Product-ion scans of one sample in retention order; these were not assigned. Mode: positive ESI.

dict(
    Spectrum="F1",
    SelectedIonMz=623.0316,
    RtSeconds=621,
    mzs=[623.031, 619.356, 558.010, 540.005, 511.261, 477.989, 415.969, 393.967, 331.952, 264.266],
    intensities=[100, 18, 30, 64, 24, 30, 18, 22, 22, 27]
)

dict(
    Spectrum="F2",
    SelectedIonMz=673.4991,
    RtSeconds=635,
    mzs=[673.502, 671.414, 669.925, 617.514, 577.516, 410.314, 402.384, 335.216, 261.241, 179.139],
    intensities=[100, 14, 19, 17, 15, 14, 15, 24, 15, 15]
)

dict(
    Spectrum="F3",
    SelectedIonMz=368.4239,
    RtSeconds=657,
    mzs=[368.421, 342.148, 324.318, 306.886, 275.272, 256.301, 246.234, 205.092, 171.115, 147.140],
    intensities=[100, 10, 10, 9, 10, 17, 9, 12, 14, 11]
)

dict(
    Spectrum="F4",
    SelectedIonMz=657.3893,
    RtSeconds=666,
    mzs=[655.484, 589.499, 588.531, 260.164, 242.064, 241.060, 215.083, 214.068, 213.064, 98.920],
    intensities=[10, 7, 7, 7, 18, 100, 5, 5, 17, 4]
)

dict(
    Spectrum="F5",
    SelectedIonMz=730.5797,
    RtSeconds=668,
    mzs=[665.508, 616.491, 615.495, 591.527, 532.514, 264.266, 252.263, 184.072, 155.173, 118.090],
    intensities=[16, 18, 14, 14, 30, 31, 14, 100, 14, 15]
)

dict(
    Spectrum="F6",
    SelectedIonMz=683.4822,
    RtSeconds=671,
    mzs=[681.376, 616.509, 615.494, 429.095, 427.100, 373.237, 356.313, 356.069, 288.201, 83.085],
    intensities=[14, 25, 100, 15, 13, 18, 13, 14, 14, 12]
)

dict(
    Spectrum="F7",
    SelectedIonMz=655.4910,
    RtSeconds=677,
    mzs=[655.492, 422.466, 375.245, 373.243, 339.288, 331.190, 319.224, 317.210, 241.059, 188.105],
    intensities=[100, 14, 19, 18, 16, 15, 14, 24, 21, 15]
)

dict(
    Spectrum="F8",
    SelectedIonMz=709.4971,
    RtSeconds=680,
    mzs=[675.515, 642.513, 641.512, 552.326, 335.257, 273.708, 261.168, 260.163, 207.141, 132.007],
    intensities=[15, 25, 80, 15, 14, 16, 28, 100, 14, 14]
)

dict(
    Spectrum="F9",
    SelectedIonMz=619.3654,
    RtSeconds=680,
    mzs=[619.374, 617.486, 540.006, 477.995, 457.979, 455.999, 369.414, 199.126, 124.121, 124.090],
    intensities=[94, 25, 100, 29, 18, 21, 22, 19, 18, 18]
)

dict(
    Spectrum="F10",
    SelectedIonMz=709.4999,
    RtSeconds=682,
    mzs=[706.525, 671.547, 644.513, 642.512, 641.505, 641.302, 261.164, 260.165, 184.073, 117.092],
    intensities=[13, 13, 14, 16, 33, 16, 39, 100, 19, 24]
)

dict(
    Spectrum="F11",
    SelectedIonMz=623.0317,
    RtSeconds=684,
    mzs=[623.030, 620.361, 558.023, 540.002, 477.990, 415.987, 393.966, 264.273, 262.255, 208.956],
    intensities=[100, 19, 36, 80, 23, 20, 29, 38, 20, 21]
)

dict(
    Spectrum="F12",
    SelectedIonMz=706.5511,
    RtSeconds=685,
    mzs=[641.517, 608.407, 605.544, 261.168, 260.165, 258.148, 249.131, 239.241, 184.072, 80.960],
    intensities=[35, 27, 22, 43, 100, 21, 16, 14, 72, 19]
)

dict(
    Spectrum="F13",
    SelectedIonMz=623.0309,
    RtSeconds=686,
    mzs=[623.030, 619.366, 540.006, 477.991, 415.970, 414.058, 413.975, 395.962, 313.272, 264.266],
    intensities=[69, 44, 100, 29, 31, 25, 46, 50, 35, 50]
)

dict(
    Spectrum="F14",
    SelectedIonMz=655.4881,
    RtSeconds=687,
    mzs=[655.493, 646.557, 588.534, 345.236, 343.317, 337.275, 317.210, 264.270, 106.067, 105.070],
    intensities=[100, 19, 19, 17, 17, 20, 52, 20, 18, 20]
)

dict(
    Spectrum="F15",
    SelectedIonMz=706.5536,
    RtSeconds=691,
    mzs=[641.520, 589.474, 261.166, 260.164, 184.121, 184.072, 165.001, 101.115, 95.021, 83.084],
    intensities=[24, 14, 39, 100, 14, 49, 13, 14, 13, 12]
)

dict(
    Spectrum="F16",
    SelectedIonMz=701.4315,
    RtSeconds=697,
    mzs=[701.432, 699.602, 633.502, 602.488, 561.535, 260.161, 242.295, 230.133, 184.071, 95.085],
    intensities=[46, 14, 25, 16, 15, 26, 16, 16, 100, 14]
)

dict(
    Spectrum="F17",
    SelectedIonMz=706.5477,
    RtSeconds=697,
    mzs=[641.503, 638.567, 261.166, 260.164, 259.896, 212.126, 185.078, 184.074, 137.129, 100.891],
    intensities=[9, 8, 17, 100, 7, 8, 11, 65, 8, 8]
)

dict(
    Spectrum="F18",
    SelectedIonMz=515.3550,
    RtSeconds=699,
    mzs=[515.356, 381.809, 325.279, 285.820, 280.262, 256.264, 254.154, 207.032, 131.082, 106.072],
    intensities=[100, 13, 13, 14, 13, 14, 15, 18, 16, 15]
)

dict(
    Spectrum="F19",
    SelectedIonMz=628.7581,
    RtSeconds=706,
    mzs=[591.493, 587.430, 586.435, 531.378, 353.276, 281.105, 244.173, 186.117, 157.118, 99.078],
    intensities=[26, 33, 100, 26, 23, 24, 26, 27, 24, 24]
)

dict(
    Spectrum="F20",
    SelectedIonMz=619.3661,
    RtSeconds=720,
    mzs=[617.492, 573.359, 558.018, 540.007, 504.031, 373.966, 331.967, 201.129, 125.986, 107.844],
    intensities=[32, 24, 49, 100, 28, 37, 26, 26, 26, 30]
)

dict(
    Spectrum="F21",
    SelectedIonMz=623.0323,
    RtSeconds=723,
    mzs=[623.030, 621.424, 619.352, 574.363, 566.970, 558.012, 541.745, 540.001, 434.067, 349.964],
    intensities=[63, 23, 32, 28, 24, 31, 21, 100, 21, 29]
)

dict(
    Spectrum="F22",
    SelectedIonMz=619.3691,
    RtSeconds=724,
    mzs=[619.370, 617.490, 602.028, 558.010, 540.008, 475.997, 413.973, 393.964, 311.321, 127.008],
    intensities=[100, 34, 32, 31, 77, 30, 28, 28, 31, 29]
)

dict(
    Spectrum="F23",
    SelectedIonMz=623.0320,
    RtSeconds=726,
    mzs=[623.032, 621.421, 620.539, 620.374, 540.008, 475.998, 331.949, 287.948, 284.269, 242.285],
    intensities=[95, 28, 32, 40, 100, 38, 29, 40, 28, 27]
)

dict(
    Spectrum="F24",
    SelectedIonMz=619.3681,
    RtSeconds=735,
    mzs=[619.366, 604.567, 579.361, 558.018, 540.003, 477.991, 457.976, 233.107, 228.958, 183.065],
    intensities=[100, 19, 20, 31, 31, 23, 21, 17, 18, 18]
)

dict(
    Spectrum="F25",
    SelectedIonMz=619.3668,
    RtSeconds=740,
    mzs=[619.369, 574.372, 573.365, 558.013, 540.005, 478.017, 475.992, 413.987, 309.965, 245.137],
    intensities=[100, 26, 37, 49, 94, 41, 50, 41, 26, 28]
)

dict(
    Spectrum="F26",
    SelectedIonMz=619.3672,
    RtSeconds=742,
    mzs=[619.370, 583.546, 540.003, 509.096, 455.981, 442.966, 413.970, 393.975, 374.009, 248.977],
    intensities=[100, 14, 26, 13, 12, 12, 12, 30, 13, 12]
)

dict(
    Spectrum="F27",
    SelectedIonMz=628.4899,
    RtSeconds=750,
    mzs=[585.390, 561.547, 561.506, 560.503, 224.767, 205.032, 137.150, 137.047, 115.074, 111.040],
    intensities=[11, 14, 38, 100, 11, 15, 12, 17, 12, 12]
)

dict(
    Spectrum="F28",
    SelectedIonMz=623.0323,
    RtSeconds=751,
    mzs=[623.029, 620.373, 619.370, 562.511, 560.508, 558.018, 540.011, 415.978, 331.949, 244.932],
    intensities=[100, 40, 40, 58, 65, 68, 49, 55, 46, 36]
)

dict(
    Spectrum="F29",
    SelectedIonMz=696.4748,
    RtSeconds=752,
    mzs=[694.632, 694.498, 693.630, 561.508, 560.501, 560.296, 440.363, 366.257, 311.299, 145.083],
    intensities=[20, 13, 10, 42, 100, 10, 12, 11, 12, 13]
)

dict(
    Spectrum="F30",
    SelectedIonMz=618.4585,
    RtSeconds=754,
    mzs=[616.583, 615.592, 562.512, 561.503, 560.503, 558.013, 540.999, 381.217, 359.362, 343.216],
    intensities=[20, 25, 18, 47, 100, 17, 14, 14, 14, 15]
)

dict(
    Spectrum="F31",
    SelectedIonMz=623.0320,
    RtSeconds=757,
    mzs=[623.032, 620.496, 620.444, 561.506, 560.505, 558.030, 540.000, 475.994, 455.980, 413.967],
    intensities=[100, 40, 35, 41, 70, 39, 49, 34, 33, 39]
)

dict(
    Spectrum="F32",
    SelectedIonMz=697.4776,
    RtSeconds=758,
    mzs=[695.627, 694.627, 663.545, 629.511, 561.504, 560.500, 471.272, 281.054, 89.056, 87.047],
    intensities=[13, 12, 11, 15, 25, 100, 11, 12, 10, 13]
)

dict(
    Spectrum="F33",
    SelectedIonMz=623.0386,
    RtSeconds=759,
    mzs=[620.366, 561.508, 560.507, 558.016, 541.014, 540.007, 477.991, 413.982, 264.296, 195.095],
    intensities=[38, 42, 55, 39, 39, 89, 100, 36, 30, 33]
)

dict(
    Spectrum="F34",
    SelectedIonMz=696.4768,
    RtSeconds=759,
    mzs=[694.635, 692.457, 629.505, 561.550, 561.500, 560.505, 285.121, 274.277, 272.135, 225.149],
    intensities=[17, 19, 38, 17, 36, 100, 20, 17, 16, 18]
)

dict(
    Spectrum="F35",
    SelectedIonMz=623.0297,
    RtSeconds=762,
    mzs=[623.039, 621.372, 620.367, 560.497, 558.018, 540.011, 537.395, 477.987, 351.969, 267.950],
    intensities=[89, 62, 83, 89, 67, 100, 54, 81, 53, 55]
)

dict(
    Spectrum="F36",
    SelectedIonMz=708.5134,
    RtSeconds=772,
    mzs=[665.469, 664.457, 663.457, 639.501, 608.392, 607.391, 552.331, 551.327, 496.268, 495.269],
    intensities=[14, 60, 100, 13, 45, 94, 38, 99, 19, 49]
)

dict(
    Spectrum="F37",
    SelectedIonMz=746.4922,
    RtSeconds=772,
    mzs=[685.436, 664.452, 663.457, 609.400, 608.392, 607.395, 552.335, 551.334, 495.263, 87.054],
    intensities=[35, 63, 86, 21, 34, 100, 18, 63, 47, 22]
)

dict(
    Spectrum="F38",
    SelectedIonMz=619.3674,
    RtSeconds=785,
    mzs=[619.368, 540.008, 493.480, 429.272, 393.969, 331.952, 311.048, 292.309, 264.266, 252.269],
    intensities=[100, 52, 23, 26, 24, 23, 27, 23, 64, 23]
)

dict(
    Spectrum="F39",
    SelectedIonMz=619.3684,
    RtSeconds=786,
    mzs=[619.363, 617.499, 558.016, 540.005, 519.995, 415.975, 275.124, 264.268, 215.939, 178.089],
    intensities=[69, 25, 37, 39, 26, 32, 27, 100, 21, 22]
)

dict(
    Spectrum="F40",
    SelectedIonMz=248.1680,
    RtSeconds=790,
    mzs=[246.145, 189.115, 166.100, 148.088, 125.086, 124.085, 119.062, 108.065, 107.062, 104.048],
    intensities=[13, 13, 10, 20, 44, 100, 10, 10, 14, 11]
)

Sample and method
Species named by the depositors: Homo sapiens
MS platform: maXis
Preparation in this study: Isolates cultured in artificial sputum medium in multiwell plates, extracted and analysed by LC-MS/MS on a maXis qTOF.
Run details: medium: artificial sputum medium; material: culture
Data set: CF Strains ASM Media
Keywords: Cystic Fibrosis, isolates, pathogen
